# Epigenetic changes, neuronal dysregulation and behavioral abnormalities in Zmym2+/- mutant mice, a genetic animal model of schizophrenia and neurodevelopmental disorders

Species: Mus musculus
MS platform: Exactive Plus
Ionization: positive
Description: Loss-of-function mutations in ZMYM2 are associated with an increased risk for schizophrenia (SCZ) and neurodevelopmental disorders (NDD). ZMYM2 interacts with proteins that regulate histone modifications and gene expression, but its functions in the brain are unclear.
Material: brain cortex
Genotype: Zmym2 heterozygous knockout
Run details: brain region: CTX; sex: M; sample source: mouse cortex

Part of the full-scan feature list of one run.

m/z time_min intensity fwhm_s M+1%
220.173 8.92 3.9e5 6 -
816.574 8.92 5.1e5 2 -
773.079 8.94 7.3e5 6 -
735.605 8.94 3.4e5 2 -
740.519 8.95 5.7e5 6 -
850.555 8.96 5.7e5 3 -
747.512 8.96 4.6e5 3 -
799.543 8.97 6.4e5 7 48
851.556 8.97 3.2e5 2 -
590.539 8.98 4.4e5 3 -
887.565 8.98 4.1e5 3 -
859.528 8.98 4.0e5 3 -
758.567 8.98 3.6e5 4 -
839.559 8.98 5.9e5 5 -
530.529 8.98 3.0e5 3 -
776.615 8.99 2.8e5 4 -
790.536 8.99 6.3e5 3 -
790.575 8.99 2.3e5 2 -
654.331 8.99 1.9e5 3 -
819.608 9.00 7.0e5 3 -
624.604 9.00 5.2e5 2 -
604.506 9.00 4.5e5 3 -
753.589 9.00 5.0e5 4 -
789.547 9.00 3.8e5 2 -
818.505 9.00 2.1e5 1 -
577.518 9.00 2.3e5 3 -
304.285 9.00 2.1e5 2 -
767.541 9.00 1.9e5 2 -
244.264 9.01 2.8e5 6 -
822.601 9.01 4.6e5 3 70
755.601 9.01 3.0e5 2 -
819.573 9.01 2.1e5 2 -
798.599 9.02 4.8e5 4 41
651.531 9.02 3.2e5 1 -
785.084 9.02 2.7e5 1 -
842.568 9.02 2.7e5 1 -
872.556 9.02 3.4e5 2 -
736.630 9.02 3.2e5 3 -
817.544 9.02 2.1e5 2 -
537.536 9.03 4.3e5 1 -
651.505 9.03 3.0e5 3 -
364.256 9.04 2.3e5 6 -
793.495 9.04 3.7e5 2 -
773.528 9.04 3.5e5 3 -
450.358 9.04 2.1e5 4 -
791.615 9.04 1.7e5 3 -
754.619 9.05 6.2e5 4 54
793.480 9.05 5.7e5 3 -
892.654 9.05 4.3e5 4 -
584.525 9.05 3.0e5 7 -
441.298 9.05 1.8e5 2 -
772.525 9.06 6.8e5 4 -
830.506 9.06 5.7e5 4 52
770.601 9.06 4.8e5 5 -
812.028 9.06 4.8e5 3 -
238.067 9.06 2.3e5 5 -
447.347 9.06 2.1e5 3 -
820.584 9.07 4.6e5 5 -
369.351 9.07 2.5e5 5 -
654.332 9.07 2.0e5 2 -
806.568 9.07 7.1e5 3 -
603.533 9.08 2.7e5 2 -
742.573 9.09 4.3e5 3 76
723.598 9.09 6.7e5 3 -
568.566 9.09 5.8e5 3 -
747.563 9.09 4.8e5 4 -
800.558 9.09 3.6e5 3 -
735.659 9.09 3.5e5 3 -
764.552 9.10 2.7e5 3 -
821.590 9.10 6.1e5 4 86
728.551 9.10 3.9e5 3 -
449.154 9.11 2.9e5 9 -
434.275 9.11 1.8e5 4 -
769.630 9.11 4.7e5 2 -
313.273 9.11 4.0e5 8 -
569.569 9.11 3.1e5 5 -
788.027 9.11 2.4e5 2 103
868.583 9.12 2.8e5 3 -
812.523 9.12 6.4e5 6 -
848.556 9.13 5.4e5 7 56
806.504 9.13 4.3e5 6 -
808.549 9.13 3.0e5 6 -
284.295 9.13 1.2e5 6 -
424.777 9.13 2.8e5 4 -
749.531 9.13 2.2e5 5 -
421.322 9.14 1.7e5 5 -
772.525 9.14 3.4e5 5 -
833.083 9.14 2.6e5 3 -
807.509 9.14 2.4e5 2 -
245.132 9.14 1.9e5 3 -
822.552 9.15 2.6e5 1 -
820.546 9.15 2.5e5 2 -
648.556 9.15 2.3e5 3 -
615.496 9.15 2.2e5 2 -
743.575 9.15 2.1e5 4 -
588.532 9.15 1.5e5 4 -
750.589 9.15 1.4e5 3 -
764.554 9.15 1.4e5 1 -
283.263 9.15 1.2e5 2 -
610.540 9.15 5.0e5 5 44
812.061 9.15 2.3e5 2 -
658.540 9.15 1.5e5 2 -
343.211 9.15 1.4e5 4 -
773.529 9.16 3.0e5 3 -
739.545 9.16 2.8e5 3 -
574.556 9.16 2.2e5 4 -
399.251 9.16 1.5e5 5 -
729.607 9.16 1.4e5 3 -
526.447 9.16 1.0e5 3 -
777.611 9.16 5.4e5 3 -
900.570 9.16 2.2e5 3 -
512.431 9.16 1.4e5 3 -
540.463 9.16 1.1e5 4 -
639.495 9.17 7.0e5 3 35
767.539 9.17 2.0e5 2 -
369.351 9.17 1.7e5 4 -
302.305 9.17 1.1e5 3 -
732.554 9.17 4.4e5 5 65
816.546 9.17 3.8e5 4 -
893.560 9.17 3.5e5 3 -
798.542 9.17 3.3e5 3 58
813.518 9.17 2.8e5 3 -
555.534 9.17 1.4e5 2 -
330.300 9.17 9.5e4 2 -
376.342 9.17 9.1e4 2 -
856.582 9.17 7.0e5 4 -
858.524 9.17 3.4e5 5 -
844.583 9.17 3.4e5 3 48
882.601 9.17 2.6e5 4 43
805.581 9.17 2.4e5 3 -
865.576 9.17 2.4e5 2 -
728.603 9.17 1.9e5 5 -
588.552 9.17 1.8e5 3 -
442.301 9.17 1.6e5 3 -
755.543 9.17 1.5e5 2 -
368.425 9.17 1.5e5 8 -
881.561 9.17 1.3e5 2 -
272.295 9.17 1.3e5 5 -
824.555 9.17 1.1e5 2 -
385.331 9.17 1.1e5 3 -
596.488 9.17 1.1e5 2 -
737.552 9.17 9.9e4 2 -
450.357 9.18 3.5e5 3 -
756.551 9.18 2.8e5 3 -
864.573 9.18 2.6e5 4 -
304.284 9.18 1.9e5 10 -
716.603 9.18 1.9e5 4 52
353.266 9.18 1.3e5 5 -
719.544 9.18 1.2e5 2 -
537.488 9.18 8.8e4 2 -
228.196 9.18 8.6e4 2 -
629.549 9.18 8.5e4 2 -
369.383 9.18 8.2e4 2 -
400.342 9.18 7.5e4 2 -
237.075 9.18 3.7e5 4 -
894.559 9.18 1.4e5 2 -
302.269 9.18 1.3e5 3 -
834.089 9.18 1.2e5 2 -
605.475 9.18 1.1e5 1 -
498.414 9.18 1.1e5 2 -
339.345 9.19 1.7e5 6 -
700.572 9.19 1.4e5 2 -
256.263 9.19 1.2e5 3 -
605.550 9.19 5.1e5 4 45
596.609 9.19 4.7e5 3 51
780.631 9.19 4.1e5 5 -
774.641 9.19 4.0e5 2 -
824.615 9.19 3.9e5 3 65
587.548 9.19 3.7e5 3 -
684.556 9.19 3.4e5 4 50
766.571 9.19 2.8e5 3 -
580.566 9.19 2.2e5 2 59
623.619 9.19 2.0e5 3 -
738.624 9.19 1.7e5 3 -
442.389 9.19 1.4e5 3 -
282.279 9.19 1.3e5 3 -
538.539 9.19 1.3e5 2 -
451.361 9.19 1.2e5 4 -
484.399 9.19 9.5e4 2 -
834.525 9.20 3.5e5 2 76
828.505 9.20 1.7e5 2 -
381.298 9.20 1.5e5 3 -
238.067 9.20 1.5e5 5 -
399.347 9.20 9.5e4 2 -
285.242 9.20 8.8e4 3 -
809.082 9.20 2.2e5 1 -
598.539 9.20 9.3e4 2 -
331.284 9.21 3.0e5 13 -
447.346 9.21 2.3e5 6 -
531.477 9.21 4.7e5 3 -
714.587 9.21 1.9e5 3 -
419.352 9.21 6.3e5 5 29
798.094 9.21 3.0e5 3 -
569.433 9.21 2.9e5 5 -
310.237 9.21 1.3e5 5 -
476.417 9.22 6.1e5 4 -
570.436 9.22 1.8e5 3 -
767.617 9.22 3.0e5 4 -
401.278 9.22 1.4e5 3 -
852.569 9.23 5.1e5 4 -
775.096 9.23 6.5e5 2 -
722.557 9.23 3.6e5 5 -
786.087 9.23 3.5e5 3 -
763.490 9.24 3.4e5 4 -
782.073 9.24 3.4e5 4 -
798.594 9.24 3.0e5 3 -
763.510 9.24 5.4e5 4 -
824.660 9.24 3.8e5 6 75
795.606 9.24 3.6e5 6 -
400.777 9.24 3.6e5 3 -
862.554 9.25 6.9e5 3 83
742.536 9.25 2.3e5 3 -
870.562 9.26 5.2e5 5 -
796.521 9.26 3.4e5 2 -
600.520 9.26 2.3e5 6 -
421.335 9.26 1.5e5 5 -
665.510 9.27 2.4e5 3 -
701.410 9.27 2.3e5 1 -
512.431 9.27 1.5e5 4 -
283.263 9.27 1.0e5 2 -
939.821 9.27 4.5e5 3 -
809.627 9.27 2.1e5 1 -
327.078 9.27 2.0e5 4 -
310.237 9.27 1.4e5 6 -
732.553 9.27 1.3e5 2 -
846.643 9.28 3.8e5 5 51
736.541 9.28 2.0e5 4 -
589.531 9.28 1.6e5 2 -
714.587 9.28 2.3e5 5 -
732.609 9.28 2.1e5 1 -
302.269 9.28 1.5e5 3 -
531.408 9.28 1.4e5 5 -
768.631 9.28 1.3e5 1 -
756.636 9.28 1.3e5 2 -
801.619 9.29 4.8e5 5 -
636.555 9.29 3.7e5 4 61
940.826 9.29 3.2e5 3 -
708.512 9.29 2.7e5 3 -
858.598 9.29 2.3e5 3 -
272.295 9.29 1.1e5 3 -
329.005 9.29 8.9e4 3 -
816.549 9.29 3.7e5 3 73
532.481 9.29 1.8e5 2 -
737.544 9.29 1.4e5 1 -
359.315 9.29 1.4e5 4 -
369.337 9.29 1.3e5 2 -
814.509 9.29 6.7e5 3 48
371.316 9.29 3.0e5 304 -
766.586 9.29 2.7e5 3 -
822.657 9.29 2.5e5 3 -
841.640 9.29 2.3e5 4 -
447.347 9.29 2.1e5 2 -
383.315 9.29 1.3e5 4 -
783.624 9.29 1.3e5 2 -
251.047 9.29 1.2e5 2 -
411.347 9.29 9.5e4 3 -
782.578 9.30 6.3e5 3 -
820.522 9.30 6.1e5 4 -
591.496 9.30 5.1e5 4 42
600.555 9.30 4.1e5 3 55
795.532 9.30 3.8e5 3 137
860.613 9.30 3.2e5 4 -
924.269 9.30 2.1e5 3 -
569.513 9.30 1.7e5 3 -
397.331 9.30 1.3e5 4 -
716.601 9.30 1.2e5 3 -
637.304 9.30 1.1e5 2 -
635.539 9.30 3.1e5 4 -
537.535 9.30 2.9e5 9 -
758.559 9.30 1.6e5 2 -
255.232 9.30 1.3e5 3 -
371.326 9.30 1.2e5 3 -
508.282 9.30 1.2e5 2 -
278.232 9.30 1.2e5 4 -
925.268 9.31 3.0e5 2 47
579.534 9.31 2.4e5 3 -
425.362 9.31 1.4e5 2 -
368.425 9.31 1.3e5 2 -
514.482 9.31 1.0e5 2 -
734.605 9.31 6.0e5 3 54
581.550 9.31 2.0e5 2 -
327.289 9.31 1.3e5 3 -
570.437 9.31 1.2e5 2 -
824.616 9.32 5.3e5 4 63
588.547 9.32 3.6e5 3 -
529.462 9.32 2.2e5 4 -
341.305 9.32 2.6e5 5 -
758.650 9.32 1.7e5 3 -
439.378 9.32 1.0e5 4 -
820.584 9.33 5.5e5 2 45
256.263 9.33 1.1e5 3 -
801.558 9.33 7.1e5 3 -
821.526 9.33 2.8e5 4 -
787.101 9.33 3.3e5 3 -
567.573 9.33 2.0e5 6 -
498.415 9.33 1.4e5 5 -
278.233 9.33 1.1e5 1 -
802.062 9.34 1.9e5 3 -
413.785 9.35 4.3e5 3 55
774.628 9.35 2.6e5 2 -
421.321 9.35 1.2e5 2 -
329.159 9.35 1.0e5 1 -
878.584 9.35 5.1e5 2 42
808.089 9.35 4.5e5 2 -
449.154 9.35 1.7e5 3 -
524.584 9.36 1.1e5 6 -
771.573 9.37 7.2e5 3 -
827.573 9.37 4.8e5 7 -
790.064 9.37 3.0e5 3 -
605.548 9.38 2.6e5 5 -
801.112 9.38 5.3e5 3 -
611.541 9.38 1.5e5 3 -
425.362 9.39 1.6e5 3 -
579.582 9.39 4.0e5 4 -
236.077 9.39 1.5e5 2 -
540.462 9.39 1.3e5 1 -
802.573 9.40 5.8e5 5 68
816.573 9.40 2.5e5 8 -
642.545 9.40 2.2e5 3 -
802.638 9.40 5.2e5 4 -
786.656 9.40 4.3e5 4 -
790.506 9.40 2.5e5 2 -
840.544 9.40 2.2e5 3 -
825.574 9.40 1.9e5 2 -
447.347 9.40 1.6e5 296 -
728.593 9.40 1.3e5 2 -
297.279 9.40 1.1e5 2 -
368.425 9.41 1.5e5 5 -
551.503 9.41 1.3e5 4 -
255.232 9.41 1.1e5 104 -
810.674 9.41 2.0e5 3 -
731.606 9.41 1.9e5 4 -
831.650 9.41 4.4e5 4 -
803.640 9.41 3.2e5 4 -
730.618 9.41 2.3e5 15 -
828.577 9.41 2.0e5 2 -
897.582 9.41 1.9e5 3 -
826.676 9.41 1.6e5 3 -
627.534 9.41 1.6e5 5 -
302.305 9.41 7.2e4 4 -
644.561 9.42 2.6e5 3 -
685.435 9.42 2.2e5 4 -
419.352 9.42 1.6e5 13 -
556.457 9.42 1.3e5 5 -
283.263 9.42 8.9e4 2 -
632.538 9.42 1.5e5 3 -
278.233 9.42 1.3e5 3 -
340.293 9.42 1.1e5 3 -
269.247 9.42 7.6e4 1 -
313.273 9.43 6.0e5 6 17
577.518 9.43 4.8e5 3 -
834.642 9.43 3.9e5 2 44
879.588 9.43 2.3e5 5 -
714.587 9.43 1.6e5 6 -
945.591 9.43 1.5e5 2 -
813.661 9.43 1.4e5 2 -
327.289 9.43 9.0e4 3 -
236.065 9.43 8.5e4 3 -
716.558 9.43 6.2e5 3 50
627.575 9.43 4.2e5 4 -
783.574 9.43 2.5e5 16 -
595.530 9.43 2.1e5 3 -
716.602 9.43 1.3e5 4 -
236.078 9.43 8.2e4 2 -
743.621 9.43 8.0e4 7 -
633.485 9.44 2.9e5 3 45
813.116 9.44 2.3e5 2 -
720.554 9.44 1.8e5 3 -
649.516 9.44 1.3e5 2 -
851.678 9.44 1.1e5 1 -
554.442 9.44 1.1e5 25 -
722.510 9.44 1.0e5 11 -
663.576 9.44 8.8e4 3 -
246.206 9.44 7.2e4 2 -
808.598 9.44 3.7e5 4 -
827.660 9.44 3.0e5 3 -
544.494 9.44 1.9e5 5 -
385.331 9.44 9.1e4 30 -
550.629 9.44 8.5e4 3 -
761.653 9.45 6.9e5 4 53
865.652 9.45 6.0e5 5 -
339.289 9.45 3.2e5 5 -
866.591 9.45 2.9e5 3 -
824.106 9.45 1.5e5 2 -
476.418 9.45 1.2e5 12 -
531.478 9.45 1.0e5 12 -
738.543 9.45 9.6e4 4 -
796.663 9.45 3.3e5 3 -
767.578 9.45 2.8e5 3 -
921.592 9.45 2.3e5 2 -
628.578 9.45 1.5e5 3 -
355.284 9.45 9.8e4 3 -
637.306 9.45 1.7e5 2 -
230.248 9.45 1.2e5 6 -
587.546 9.45 1.1e5 13 -
554.480 9.45 8.8e4 9 -
712.608 9.45 7.5e4 8 -
343.212 9.46 1.1e5 40 -
623.501 9.46 9.7e4 4 -
598.505 9.46 9.5e4 6 -
